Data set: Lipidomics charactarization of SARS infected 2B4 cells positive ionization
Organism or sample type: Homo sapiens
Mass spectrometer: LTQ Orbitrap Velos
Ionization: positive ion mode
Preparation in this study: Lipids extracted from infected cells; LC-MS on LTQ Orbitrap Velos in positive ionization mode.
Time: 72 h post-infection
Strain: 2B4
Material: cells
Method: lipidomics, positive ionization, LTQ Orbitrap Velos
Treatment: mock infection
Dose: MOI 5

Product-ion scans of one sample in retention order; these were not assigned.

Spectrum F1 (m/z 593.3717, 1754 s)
m/z (Th): 537.330 575.472 547.453 536.411 584.822 459.264 519.376 266.258 265.253 557.425 267.286 585.490 576.371 298.347 253.178 574.579 504.341 481.200 314.255 387.175 219.219 322.316 252.231 235.207 251.168 523.292 518.566 538.374 332.282 184.077 311.255 501.497 533.363 280.327 309.260 337.314
RA: 100 47 28 14 11 10 9 8 8 8 8 7 7 7 6 6 5 5 4 4 3 3 3 3 3 3 3 3 3 3 3 2 2 2 2 2

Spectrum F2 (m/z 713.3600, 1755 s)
m/z (Th): 696.229 579.461 578.475 650.272 657.397 577.554 694.912 683.481 696.999 678.335 184.059 639.268 375.232 298.305
RA: 100 57 28 11 9 6 4 3 3 3 2 2 2 2

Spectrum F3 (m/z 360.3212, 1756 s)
m/z (Th): 360.320 304.141 342.197 343.201 305.146 177.155 316.269 332.250 324.766 268.268 149.159 315.211 318.890 290.295 326.343 222.179 239.086 189.900 333.231 301.294 328.223 163.178 345.247 298.304 300.204 136.093 238.074 349.080 202.089 302.285 299.249
RA: 100 31 26 11 5 4 3 3 2 2 2 2 2 1 1 1 1 1 1 1 1 1 1 1 1 1 1 1 1 1 1

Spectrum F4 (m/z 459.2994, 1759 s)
m/z (Th): 347.173 291.113 403.231 235.051 402.225 346.163 291.076 339.287 385.297 452.798 123.115 447.986 367.024 379.111 176.134 444.019 171.908 287.112 121.878 159.996 455.458
RA: 100 97 94 35 24 18 9 9 4 4 3 3 3 3 3 3 3 3 3 3 3

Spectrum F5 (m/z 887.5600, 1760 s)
m/z (Th): 627.556 282.973 605.565 869.616 645.558 603.313 341.258 628.262 343.296 264.989 511.387
RA: 100 85 38 10 7 4 3 3 3 2 2

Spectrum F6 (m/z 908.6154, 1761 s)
m/z (Th): 648.565 890.663 908.613 891.643 283.073 647.515 570.467 626.725 873.647 650.648 879.686 227.250 255.198 872.741 761.648 849.620 364.270 327.206 596.395 649.601 723.627 598.410 830.776 627.580 780.488 625.721 341.266 852.501 817.617 767.295 884.384 810.796 580.310 646.512 862.644 652.402
RA: 100 78 28 26 21 19 10 9 9 9 7 7 6 6 6 5 5 5 5 5 5 5 4 4 4 4 4 4 4 4 4 4 4 4 4 4

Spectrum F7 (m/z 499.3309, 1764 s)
m/z (Th): 443.269 499.331 387.207 285.057 253.062 331.147 171.874 136.858 277.015 144.852 93.990 157.021
RA: 100 84 47 6 6 6 5 5 5 4 4 4

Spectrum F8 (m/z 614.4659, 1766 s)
m/z (Th): 597.377 596.414 327.259 558.362 328.232 481.337 579.390 595.764 269.249 275.108 270.201 557.420 513.408 578.528 358.247 605.355 287.328 357.115 203.136 559.318 381.430 359.117 502.355 551.482 556.521 540.481 606.370 415.276 298.300 491.316 598.549 514.487 527.296 555.450 376.245 185.118
RA: 100 76 49 39 38 27 24 24 21 15 13 11 9 8 8 8 7 7 7 7 7 6 5 5 5 5 5 5 5 5 4 4 4 4 4 4

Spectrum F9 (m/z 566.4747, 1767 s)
m/z (Th): 548.474 298.268 549.491 295.219 356.217 510.337 316.294
RA: 100 17 8 4 4 4 2

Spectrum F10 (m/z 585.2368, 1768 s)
m/z (Th): 568.092 529.344 211.163 339.988 566.527 298.263 297.152 528.371 270.244 374.300 568.740 299.327 269.198
RA: 100 32 23 16 10 6 5 5 4 3 3 3 2

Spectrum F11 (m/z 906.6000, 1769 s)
m/z (Th): 888.657 889.702 646.610 877.760 847.617 184.048 870.828 604.823 650.636 804.557 850.566 748.689 734.573 591.522 281.137 627.815 874.781 721.424 648.625 861.484 878.987 765.637 707.763 625.547 623.526 301.019 611.674 666.671 633.545 895.637 283.039 635.596 821.792 674.419 580.493 626.490
RA: 100 36 24 14 13 12 11 9 8 8 8 7 7 7 7 6 6 6 5 5 5 5 5 5 5 5 5 5 4 4 4 4 4 4 4 4

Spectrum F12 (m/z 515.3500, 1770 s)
m/z (Th): 459.291 403.229 402.225 458.288 346.163 347.165 415.315 401.222 433.326 345.159 333.237 270.278 457.285 363.248 291.076
RA: 100 60 55 50 14 13 11 10 7 5 5 5 4 3 2

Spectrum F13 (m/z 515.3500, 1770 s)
m/z (Th): 458.340 459.274 457.402
RA: 100 34 15

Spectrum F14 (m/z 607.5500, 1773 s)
m/z (Th): 607.545 266.211 265.212 267.214 268.219 551.385 532.529 322.234 589.474 321.241 248.200 247.204 533.536 249.182 323.273 151.080 135.051 550.647 137.058 269.237 149.034 165.106 342.298 250.189 163.097 136.007 341.265 153.073 152.085 150.080
RA: 100 43 42 26 19 16 11 10 9 9 9 8 7 5 4 4 4 4 4 3 3 3 3 3 2 2 2 2 2 2

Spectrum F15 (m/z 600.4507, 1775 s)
m/z (Th): 313.329 314.297 582.506 583.527 544.518 513.386 270.267 269.303 591.734 271.292 594.092 325.210 572.624 203.216 554.330 488.495 453.451 368.322 385.319 355.368 543.725 502.427 524.585 316.285 457.414 436.332 415.661 387.352 324.258 526.548 394.355 493.819 509.439 311.377 581.447 445.449
RA: 100 90 36 29 16 16 13 13 10 10 8 7 6 6 5 5 4 4 4 4 4 4 4 4 4 3 3 3 3 3 3 3 3 3 3 3

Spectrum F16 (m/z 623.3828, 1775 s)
m/z (Th): 511.259 455.196 567.321 184.073 399.134 623.382
RA: 100 52 30 20 9 4

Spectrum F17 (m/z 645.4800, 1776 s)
m/z (Th): 132.053 627.503 589.270 628.426 341.365 133.021 184.042 287.145 360.340 475.345 610.393 609.425 359.343 342.401 636.962 585.473 626.676 361.355 590.367 356.350 307.302 191.168 617.245 571.517 305.159 286.218 279.311 293.346 515.510 601.414 503.366 377.249 611.163 419.309 553.543 363.416
RA: 100 93 39 29 28 26 21 18 15 14 14 14 10 10 9 9 8 7 7 7 7 7 6 6 6 6 5 5 5 5 5 4 4 4 4 4

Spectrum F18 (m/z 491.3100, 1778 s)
m/z (Th): 434.256 435.245 210.159 474.427 473.345 433.254 227.160 472.425 455.379 233.106 379.161 417.260 436.166
RA: 100 93 46 26 24 17 16 9 6 4 4 3 3

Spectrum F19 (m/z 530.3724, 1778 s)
m/z (Th): 474.282 191.142 418.220 473.278 269.129 206.166 417.216 325.191 149.095 300.908 210.184 151.072 213.067 326.194 139.072 460.373 309.161 150.098 324.182 512.478 221.151 361.157 362.160
RA: 100 27 26 25 17 17 13 7 7 6 6 6 5 4 4 4 3 3 3 3 3 2 2

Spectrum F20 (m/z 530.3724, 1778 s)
m/z (Th): 474.329 473.323 206.140 325.196 191.133 512.445 324.194 460.399 269.140 389.259 513.442 511.440 475.393 417.246
RA: 100 98 29 22 16 11 10 7 6 6 3 3 2 2

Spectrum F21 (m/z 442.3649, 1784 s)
m/z (Th): 387.206 425.330 243.031 299.158 386.216 424.374 325.306 442.360 369.226 187.022 324.279 316.202 385.283 358.247 340.315 337.276 330.266 407.319 406.333 423.367 368.218 331.216 270.329 315.273 313.221 351.315 397.288 309.341 414.301 288.272 329.209 398.436
RA: 100 83 73 35 34 31 27 26 23 11 10 9 7 6 5 5 5 5 4 4 4 4 3 3 3 3 3 3 2 2 2 2

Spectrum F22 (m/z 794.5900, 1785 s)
m/z (Th): 184.024 609.594 776.578 607.616 523.528 608.601 653.592 521.488 549.575 408.313 777.487 760.633 606.649 495.489 390.285 528.398 735.663 614.671 387.336 535.587 654.690 577.531 551.506 759.511 758.602 185.083 436.441 457.301 605.637 651.685 459.297 632.672 635.690 544.377 406.119 785.929
RA: 100 98 85 51 36 25 22 16 16 16 16 14 12 10 9 6 6 5 5 5 4 4 4 4 4 4 3 3 3 3 3 3 3 3 2 2

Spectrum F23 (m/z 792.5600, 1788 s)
m/z (Th): 607.580 606.610 605.578 774.594 183.992
RA: 100 18 13 6 3

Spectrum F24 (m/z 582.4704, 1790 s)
m/z (Th): 372.313 298.299 373.314 564.508 316.308 565.496 299.269 526.304 456.332 342.280 354.285 311.188 317.283 374.273 538.502
RA: 100 66 65 59 56 7 6 6 5 3 3 2 2 2 2

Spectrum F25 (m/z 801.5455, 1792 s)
m/z (Th): 184.072 219.173 185.076
RA: 100 13 11

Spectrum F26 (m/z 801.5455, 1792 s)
m/z (Th): 219.112 784.516 184.001 783.649 782.650 728.350 580.393 620.428 621.467 203.081 581.398 560.150 616.557 765.641 185.008 219.878 504.120
RA: 100 32 23 23 12 10 8 7 6 6 5 4 3 3 2 2 2

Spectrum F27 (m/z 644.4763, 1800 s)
m/z (Th): 626.542 132.081 627.484 359.285 341.277 355.379 588.378 625.575 598.427 609.506 285.239 303.193 184.100 356.411 360.248 587.354 585.475 584.408 589.444 342.252 635.713 608.533 557.495 345.335 267.265 569.545 191.122 481.465 203.196 375.299 323.293 189.143 570.509 270.327 503.569 551.650
RA: 100 77 62 42 41 39 31 23 21 20 17 14 14 14 13 13 13 11 10 9 9 9 8 8 8 8 7 6 6 6 6 6 5 5 5 5

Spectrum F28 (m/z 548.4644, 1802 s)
m/z (Th): 270.236 219.140 305.174 492.418 270.852 530.481
RA: 100 19 10 10 6 5

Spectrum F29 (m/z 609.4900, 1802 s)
m/z (Th): 298.310 609.490 299.313 337.200 590.475 591.479 237.111 281.137 338.203
RA: 100 88 32 7 6 6 5 4 2

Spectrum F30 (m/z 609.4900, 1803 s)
m/z (Th): 298.283 299.253 590.516 591.502 337.190 553.364
RA: 100 27 21 13 6 5

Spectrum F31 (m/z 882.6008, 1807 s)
m/z (Th): 864.611 622.573 282.981 623.603 795.556 184.047 627.659 600.505 621.691 865.636 847.810 846.634 544.455 697.668 603.470 871.672 420.453 836.561 781.570 796.609 723.531 595.827 850.985 601.722 862.735 822.683 599.564 313.295 618.421 824.810 854.599 642.793 741.681 823.587 606.022 626.490
RA: 100 91 24 17 17 15 13 13 11 11 9 9 9 9 8 8 7 7 6 6 6 6 6 5 5 5 5 5 5 5 5 5 4 4 4 4

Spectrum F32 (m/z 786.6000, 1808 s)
m/z (Th): 183.975 768.589 601.534 522.329 632.570 645.480 769.550 184.892 520.390 629.624
RA: 100 53 22 12 8 5 5 2 2 2

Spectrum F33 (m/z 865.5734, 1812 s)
m/z (Th): 680.589 847.625 848.754 654.585 679.784 819.568 829.641 491.551 605.584 184.110 830.667 505.268 778.647 463.262 606.606 806.686 681.749 255.237 473.549 509.222 652.654
RA: 100 43 13 12 9 6 6 5 5 4 4 4 3 3 3 3 3 3 3 3 2

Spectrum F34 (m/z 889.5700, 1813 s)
m/z (Th): 283.017 184.072 284.022 285.021 607.556 505.227 185.076 606.557 407.259 207.996 592.249 244.236 212.869 813.301 561.847 255.225 208.761 228.745 330.720 166.817
RA: 100 81 24 23 16 14 10 6 5 4 4 4 4 3 3 3 3 3 3 3

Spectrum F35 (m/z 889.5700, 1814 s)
m/z (Th): 629.578 871.595 283.050 505.319 628.583 607.625 627.596 285.058 845.633 860.613 606.668 833.650 853.629 872.723 704.675 284.115 605.399 854.670 802.728 647.512 817.716 843.634 341.368 487.257 265.098 342.407 603.536 811.734 345.352 511.538 856.919 777.564 539.297 803.578 236.067 690.823
RA: 100 60 29 28 27 16 10 8 7 7 7 7 7 7 6 6 5 5 4 4 4 4 3 3 3 3 3 3 3 3 3 3 3 3 3 3

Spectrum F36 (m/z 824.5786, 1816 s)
m/z (Th): 806.566 639.570 184.011 551.522 625.551 611.547 482.341 807.612 788.586 790.627 550.660 709.557 765.652 544.421 255.259 566.353 640.348 464.378 683.514 524.553 552.564 579.646 726.610 537.522 523.492 227.150 392.297 578.619 556.349 366.251 606.517 644.551 525.611 604.297 433.414
RA: 100 88 34 23 17 16 8 8 7 6 5 5 5 4 4 4 4 4 4 3 3 3 3 3 3 3 3 3 3 3 2 2 2 2 2

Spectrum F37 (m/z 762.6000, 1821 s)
m/z (Th): 744.615 577.521 183.991 184.981 578.172 605.563 621.479 563.586
RA: 100 79 40 6 3 3 3 3

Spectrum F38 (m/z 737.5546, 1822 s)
m/z (Th): 184.013 719.547 263.197 185.019 720.522 475.315 681.536 601.621 552.591 661.420 639.610 596.544 613.560 583.611 702.606 186.008 701.564 399.209 707.544 455.159 497.435 728.816 591.517 551.405 483.450 301.268 691.762 467.470 245.275 625.492 578.487 380.333 693.565 319.331 303.284 709.487
RA: 100 66 28 27 20 19 18 16 13 13 12 9 9 9 8 7 6 6 6 6 5 5 4 4 4 4 4 4 4 4 4 4 4 4 3 3

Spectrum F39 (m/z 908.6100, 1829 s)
m/z (Th): 648.545 890.683 283.037 626.645 647.701 650.614 891.628 872.759 871.847 848.788 666.636 287.020 873.707 864.820 284.187 649.750 625.609 876.604 628.674 808.706 288.008 821.582 566.745 598.013 184.026 466.343 591.672 730.622 540.333 879.481 630.838 266.246 710.036 665.748 609.817 652.384
RA: 100 42 19 17 16 14 10 9 7 6 6 6 5 5 4 4 4 4 4 4 4 4 4 4 4 3 3 3 3 3 3 3 3 3 3 3

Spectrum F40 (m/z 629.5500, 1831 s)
m/z (Th): 341.294 342.282 345.266 343.285 271.221 289.213 611.526 267.232 573.483 555.508 203.135 270.207 269.198 163.097 327.241 189.109
RA: 100 44 19 15 8 6 5 4 4 3 3 3 3 2 2 2
